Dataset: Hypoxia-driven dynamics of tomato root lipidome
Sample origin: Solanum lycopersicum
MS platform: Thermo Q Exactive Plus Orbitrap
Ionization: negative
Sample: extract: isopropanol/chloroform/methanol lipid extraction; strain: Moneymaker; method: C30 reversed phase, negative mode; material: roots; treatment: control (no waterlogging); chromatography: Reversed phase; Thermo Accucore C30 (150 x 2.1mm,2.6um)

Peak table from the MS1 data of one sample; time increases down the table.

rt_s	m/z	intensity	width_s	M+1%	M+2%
67	315.182	2.2e5	13	-	-
67	443.227	1.4e5	6	-	-
67	346.203	1.2e5	8	-	-
67	491.193	1.1e5	6	-	-
69	255.160	5.3e5	13	-	-
69	243.160	4.3e5	13	-	-
69	421.208	2.8e5	10	-	-
69	209.154	2.7e5	11	-	-
69	423.164	2.0e5	10	-	-
69	269.176	1.3e5	16	-	-
69	381.154	1.2e5	10	-	-
69	177.091	1.1e5	6	-	-
69	178.948	5.4e4	22	-	-
69	165.978	5.3e4	13	-	-
70	393.102	5.2e5	10	32	-
70	295.155	5.0e5	14	20	-
70	325.166	4.6e5	6	-	-
70	141.091	4.3e5	16	-	-
70	257.176	4.2e5	8	-	-
70	296.150	4.0e5	10	-	-
70	331.177	3.6e5	8	-	-
70	392.094	3.1e5	8	-	-
70	361.164	2.8e5	6	-	-
70	283.192	2.7e5	8	-	-
70	209.118	2.7e5	6	-	-
70	343.213	2.7e5	16	-	-
70	318.192	2.5e5	6	-	-
70	329.197	2.5e5	11	-	-
70	211.134	2.2e5	16	-	-
70	307.192	1.9e5	14	-	-
70	287.223	1.7e5	11	-	-
70	285.207	1.7e5	13	-	-
70	313.202	1.7e5	13	-	-
70	245.176	1.5e5	6	-	-
70	395.244	1.5e5	8	-	-
70	291.160	1.4e5	11	-	-
70	337.203	1.1e5	13	-	-
70	355.177	1.1e5	16	-	-
70	198.921	9.2e4	140	-	-
70	197.154	8.6e4	11	-	-
70	191.107	6.4e4	22	-	-
70	283.098	5.7e4	11	-	-
72	194.082	5.3e5	8	-	-
72	333.136	4.8e5	5	-	-
72	201.149	4.5e5	10	-	-
72	249.150	4.4e5	14	18	-
72	195.138	4.4e5	6	-	-
72	207.139	4.3e5	8	-	-
72	329.161	4.1e5	10	25	-
72	413.079	3.3e5	5	-	-
72	313.166	3.3e5	18	-	-
72	313.239	3.0e5	6	-	-
72	223.170	2.4e5	8	-	-
72	225.149	2.2e5	10	-	-
72	271.191	2.1e5	8	-	-
72	281.176	2.0e5	14	-	-
72	215.165	2.0e5	8	-	-
72	357.229	1.9e5	11	-	-
72	355.213	1.8e5	14	-	-
72	511.096	1.5e5	6	-	-
72	213.149	1.5e5	10	-	-
72	339.233	1.4e5	10	-	-
72	118.860	1.2e5	6	-	-
72	297.207	1.2e5	6	-	-
72	428.070	1.1e5	11	-	-
72	295.192	1.1e5	13	-	-
72	243.197	9.6e4	6	-	-
72	227.165	8.4e4	8	-	-
72	196.854	6.2e4	27	-	-
72	387.239	5.5e4	8	-	-
73	168.835	4.3e5	10	-	-
73	170.832	4.2e5	11	-	-
73	165.836	3.0e5	6	-	-
73	172.829	2.4e5	8	-	-
73	135.894	1.9e5	16	-	-
73	243.033	1.7e5	11	-	-
73	293.870	1.5e5	26	-	-
73	288.031	1.5e5	11	-	-
73	174.828	1.0e5	8	-	-
73	118.944	9.6e4	6	-	-
75	148.918	2.7e5	468	-	-
75	129.878	8.3e4	6	-	-
75	505.258	8.3e4	6	-	-
75	293.101	8.0e4	14	-	-
75	134.864	6.2e4	16	-	-
75	552.077	5.1e4	8	-	-
77	146.922	4.7e5	21	-	-
77	369.153	1.7e5	6	-	-
77	278.026	1.0e5	14	-	-
77	300.031	8.8e4	18	-	-
77	302.169	5.7e4	14	-	-
78	163.896	1.8e5	29	-	-
78	239.067	1.7e5	24	-	-
78	426.138	1.4e5	8	-	-
78	322.798	1.2e5	10	-	-
78	132.899	1.2e5	13	-	-
78	194.035	1.2e5	67	-	-
78	332.827	1.1e5	18	-	-
78	237.150	1.1e5	24	-	-
78	255.033	8.5e4	18	-	-
78	312.146	8.4e4	6	-	-
78	112.946	8.4e4	21	-	-
78	324.795	7.8e4	10	-	-
78	456.146	7.7e4	13	-	-
78	165.894	7.5e4	19	-	-
80	430.164	1.7e5	8	20	-
80	293.140	9.6e4	24	-	-
80	181.889	5.9e4	10	-	-
80	184.889	5.3e4	120	-	-
80	189.007	4.8e4	10	-	-
81	117.918	5.3e5	13	-	-
81	554.170	4.5e5	24	33	11
81	660.343	2.2e5	19	44	-
81	334.166	1.7e5	10	-	-
81	179.892	1.6e5	14	-	-
81	115.915	1.3e5	22	-	-
81	112.980	8.8e4	16	-	-
81	540.117	7.7e4	24	-	-
81	539.110	6.0e4	22	-	-
81	672.380	5.0e4	16	-	-
81	295.867	4.9e4	34	-	-
83	441.178	5.5e4	26	-	-
85	157.122	8.3e4	19	-	-
85	305.897	5.7e4	19	-	-
86	302.047	4.4e5	18	-	-
86	257.049	4.3e5	18	-	-
86	279.164	3.3e5	10	15	-
86	196.921	1.8e5	300	-	-
86	258.057	9.2e4	14	-	-
86	265.291	6.5e4	14	-	-
88	287.904	1.0e5	22	33	-
89	265.160	1.3e5	14	-	-
89	359.208	1.2e5	30	-	-
89	144.927	9.4e4	50	-	-
91	365.073	1.3e5	11	-	-
91	258.049	4.8e4	16	-	-
93	108.933	5.7e4	51	-	-
94	286.052	1.3e5	18	-	-
94	213.918	9.8e4	26	-	-
94	171.931	4.9e4	22	-	-
96	147.920	3.5e5	229	-	-
96	481.202	8.6e4	13	-	-
96	346.073	7.1e4	16	-	-
96	267.197	7.0e4	21	-	-
96	129.935	6.5e4	19	-	-
98	130.928	4.1e5	27	-	-
98	115.959	1.3e5	18	-	-
98	144.978	9.0e4	30	-	-
98	116.967	6.5e4	19	-	-
99	421.227	4.4e5	11	21	-
99	178.977	1.0e5	139	-	-
99	277.145	9.4e4	26	-	-
99	171.138	7.9e4	21	-	-
101	195.810	5.4e5	11	-	-
101	225.897	5.0e5	6	-	-
101	131.914	4.7e5	202	-	-
101	146.938	2.9e5	6	-	-
101	316.062	2.6e5	18	20	-
101	170.832	2.4e5	11	-	-
101	249.978	2.0e5	6	-	-
101	168.835	1.8e5	13	-	-
101	206.972	1.8e5	59	-	-
101	430.164	1.8e5	6	-	-
101	395.191	1.7e5	29	-	-
101	132.867	1.6e5	14	-	-
101	154.973	1.3e5	24	-	-
101	163.839	1.1e5	16	-	-
101	187.941	9.8e4	10	-	-
101	187.926	9.8e4	179	-	-
101	173.868	8.5e4	10	-	-
101	362.876	7.8e4	14	-	-
101	176.912	7.7e4	10	-	-
101	113.024	6.2e4	18	-	-
101	152.977	6.0e4	30	-	-
101	150.889	5.7e4	27	-	-
101	203.936	5.0e4	35	-	-
101	180.861	5.0e4	19	-	-
102	271.065	3.0e5	18	-	-
102	146.927	2.2e5	320	-	-
102	160.917	2.2e5	24	-	-
102	115.915	1.7e5	19	-	-
102	101.923	1.6e5	352	-	-
102	144.866	1.1e5	38	-	-
102	144.916	1.1e5	101	-	-
102	229.181	9.4e4	35	-	-
102	116.923	6.2e4	40	-	-
102	281.176	6.0e4	32	-	-
102	380.093	5.3e4	21	-	-
104	360.974	2.7e5	26	-	-
104	160.935	2.3e5	245	-	-
104	158.981	9.9e4	22	-	-
104	112.980	9.1e4	16	-	-
104	150.915	6.9e4	10	-	-
104	132.873	5.5e4	24	-	-
104	323.169	4.9e4	16	-	-
104	120.921	4.8e4	40	-	-
106	115.879	1.7e5	18	-	-
106	151.988	1.3e5	45	-	-
106	158.910	9.7e4	18	-	-
106	116.887	7.7e4	27	-	-
106	319.817	7.5e4	16	-	-
107	115.924	1.8e5	471	-	-
107	144.928	1.2e5	50	-	-
107	115.925	8.2e4	72	-	-
107	413.051	6.6e4	18	-	-
107	132.872	5.3e4	35	-	-
107	109.941	4.9e4	35	-	-
109	159.978	5.4e5	27	-	-
109	171.102	3.1e5	34	13	-
109	423.276	1.9e5	11	29	-
109	160.978	1.8e5	26	-	-
109	295.228	1.6e5	29	25	-
109	158.982	1.1e5	21	-	-
109	215.846	1.1e5	99	-	-
109	159.041	8.6e4	24	-	-
109	217.108	7.0e4	38	-	-
109	102.936	5.0e4	38	-	-
109	255.197	4.8e4	35	-	-
110	314.968	1.8e5	24	-	-
110	393.105	1.5e5	11	-	-
110	158.968	1.1e5	26	-	-
110	158.969	9.4e4	21	-	-
110	150.990	6.5e4	131	-	-
110	323.190	5.8e4	14	-	-
110	316.965	5.3e4	22	-	-
110	325.239	5.0e4	30	-	-
110	341.233	4.9e4	14	-	-
110	292.164	4.7e4	19	-	-
112	326.188	3.7e5	40	-	-
112	351.091	1.7e5	21	-	-
112	249.150	1.6e5	14	-	-
112	148.938	1.5e5	140	-	-
112	315.254	1.5e5	27	-	-
112	134.926	9.9e4	69	-	-
112	393.250	9.4e4	24	-	-
112	321.220	6.4e4	16	-	-
112	299.223	5.6e4	38	-	-
112	723.381	5.5e4	10	-	-
112	512.300	5.2e4	27	-	-
113	130.928	3.8e5	139	-	-
113	297.171	1.5e5	22	-	-
113	595.289	1.1e5	14	-	-
113	410.051	5.7e4	22	-	-
113	223.046	5.6e4	27	-	-
113	139.039	5.4e4	14	-	-
115	115.960	1.6e5	26	-	-
115	144.979	9.9e4	30	-	-
115	159.039	8.9e4	22	-	-
115	116.931	7.7e4	42	-	-
115	116.969	7.7e4	30	-	-
115	132.972	5.1e4	42	-	-
115	158.990	4.8e4	74	-	-
117	358.977	2.9e5	26	20	-
117	127.039	8.9e4	155	-	-
117	424.247	8.1e4	26	-	-
117	520.268	7.4e4	14	-	-
117	132.915	6.5e4	48	-	-
117	159.938	6.1e4	38	-	-
117	158.911	5.9e4	18	-	-
118	117.924	2.2e5	142	-	-
118	291.161	1.7e5	26	-	-
118	312.971	1.7e5	24	19	-
118	361.977	5.4e4	22	-	-
120	145.926	2.5e5	323	-	-
120	362.971	9.3e4	24	-	-
120	150.933	6.7e4	88	-	-
120	436.247	5.2e4	18	-	-
120	221.879	4.7e4	62	-	-
121	305.897	6.6e4	56	-	-
123	389.270	7.0e4	26	-	-
123	102.940	4.9e4	90	-	-
123	546.284	4.8e4	32	-	-
125	190.921	2.0e5	237	-	-
125	293.870	1.3e5	19	-	-
125	504.274	1.1e5	22	-	-
125	301.904	1.0e5	58	-	-
125	321.815	6.9e4	11	-	-
125	295.867	5.8e4	16	-	-
125	401.881	5.5e4	42	-	-
126	507.273	1.5e5	34	-	-
126	559.313	6.2e4	26	-	-
126	399.233	5.9e4	10	-	-
128	287.904	1.3e5	96	-	-
128	418.876	8.7e4	14	-	-
130	171.931	6.4e4	51	-	-
131	131.034	5.1e5	6	-	-
131	117.018	4.9e5	6	-	-
131	159.065	3.3e5	6	-	-
131	128.927	2.6e5	21	-	-
131	113.023	1.8e5	43	-	-
131	112.998	1.5e5	6	-	-
131	260.916	7.7e4	10	-	-
131	261.134	7.2e4	11	-	-
131	143.936	6.4e4	49	-	-
131	187.061	6.1e4	51	-	-
131	193.034	5.8e4	40	-	-
131	128.034	5.3e4	24	-	-
131	201.076	5.1e4	45	-	-
131	554.302	5.1e4	13	-	-
131	165.018	5.0e4	51	-	-
131	126.019	4.8e4	27	-	-
133	351.185	1.3e5	19	-	-
133	277.875	1.0e5	27	-	-
133	293.020	5.0e4	26	-	-
134	442.256	2.2e5	18	-	-
134	293.212	1.8e5	29	24	-
134	383.187	1.6e5	30	-	-
134	442.108	9.9e4	16	-	-
134	293.197	9.9e4	18	-	-
134	112.980	9.4e4	22	-	-
134	293.343	8.0e4	14	-	-
134	441.110	8.0e4	22	-	-
134	538.315	7.2e4	30	-	-
134	191.919	6.4e4	110	-	-
134	812.512	5.4e4	10	41	-
134	103.930	5.3e4	91	-	-
136	526.315	4.4e5	30	31	-
136	174.925	1.1e5	91	-	-
136	327.180	1.1e5	40	-	-
136	293.014	5.8e4	8	-	-
137	450.263	8.2e4	30	37	-
139	485.279	4.2e5	19	25	-
139	193.932	8.5e4	14	-	-
139	206.883	7.9e4	80	-	-
139	144.927	6.0e4	16	-	-
139	667.063	4.9e4	19	-	-
141	100.925	4.6e5	18	-	-
141	573.332	1.0e5	37	35	-
141	116.931	7.0e4	27	-	-
142	438.263	5.1e5	26	23	-
142	529.305	2.4e5	18	28	-
142	144.928	1.2e5	27	-	-
142	116.924	1.1e5	32	-	-
142	144.917	9.6e4	24	-	-
142	204.882	5.4e4	100	-	-
144	250.145	4.5e5	24	16	-
144	101.940	3.4e5	233	-	-
144	417.876	1.9e5	61	-	-
144	213.918	1.5e5	53	-	-
144	129.935	9.2e4	88	-	-
144	165.894	7.8e4	37	-	-
144	119.931	7.6e4	50	-	-
144	147.926	7.3e4	102	-	-
144	116.969	5.3e4	38	-	-
144	307.195	4.7e4	11	-	-
145	163.921	7.4e4	54	-	-
145	297.244	7.0e4	29	-	-
145	195.924	6.6e4	83	-	-
147	144.980	8.4e4	21	-	-
147	388.271	6.8e4	8	-	-
147	617.358	6.5e4	21	-	-
147	116.923	5.1e4	57	-	-
149	144.867	8.4e4	14	-	-
149	161.893	5.6e4	88	-	-
150	115.880	1.2e5	14	-	-
152	384.190	6.1e4	14	-	-
153	119.923	1.5e5	312	-	-
153	146.930	1.1e5	185	-	-
153	496.268	6.1e4	11	-	-
158	269.212	1.9e5	34	24	-
160	548.300	2.7e5	16	27	-
160	578.347	1.0e5	30	41	-
161	433.236	1.0e5	50	-	-
161	201.849	5.1e4	69	-	-
163	299.096	1.3e5	21	-	-
163	116.932	5.9e4	13	-	-
165	197.807	1.5e5	11	-	-
165	115.960	1.2e5	13	-	-
165	115.915	1.2e5	34	-	-
165	195.810	8.9e4	11	-	-
165	170.832	8.1e4	8	-	-
166	319.231	4.6e5	46	21	-
166	505.302	1.1e5	19	31	-
166	112.998	5.2e4	14	-	-
168	483.273	3.0e5	35	29	-
169	341.196	5.6e4	29	-	-
169	490.294	5.2e4	29	-	-
171	443.349	4.4e5	26	23	-
171	561.328	8.9e4	14	-	-
173	480.273	1.3e5	27	-	-
174	197.807	1.2e5	6	-	-
174	195.810	1.1e5	6	-	-
174	112.988	9.0e4	21	-	-
174	112.980	8.3e4	22	-	-
174	328.099	6.6e4	21	-	-
174	144.867	5.3e4	13	-	-
174	153.868	4.8e4	32	-	-
176	344.094	2.1e5	21	-	-
176	666.060	8.4e4	22	-	-
177	226.978	1.2e5	55	-	-
179	585.305	3.1e5	22	26	-
179	156.894	7.7e4	184	-	-
179	494.289	5.8e4	16	-	-
181	241.913	1.7e5	83	-	-
182	699.381	1.1e5	14	40	-
182	144.928	1.0e5	19	-	-
182	567.350	7.2e4	28	-	-
182	219.175	5.1e4	22	-	-
184	480.309	9.0e4	10	35	-
185	158.968	5.1e4	44	-	-
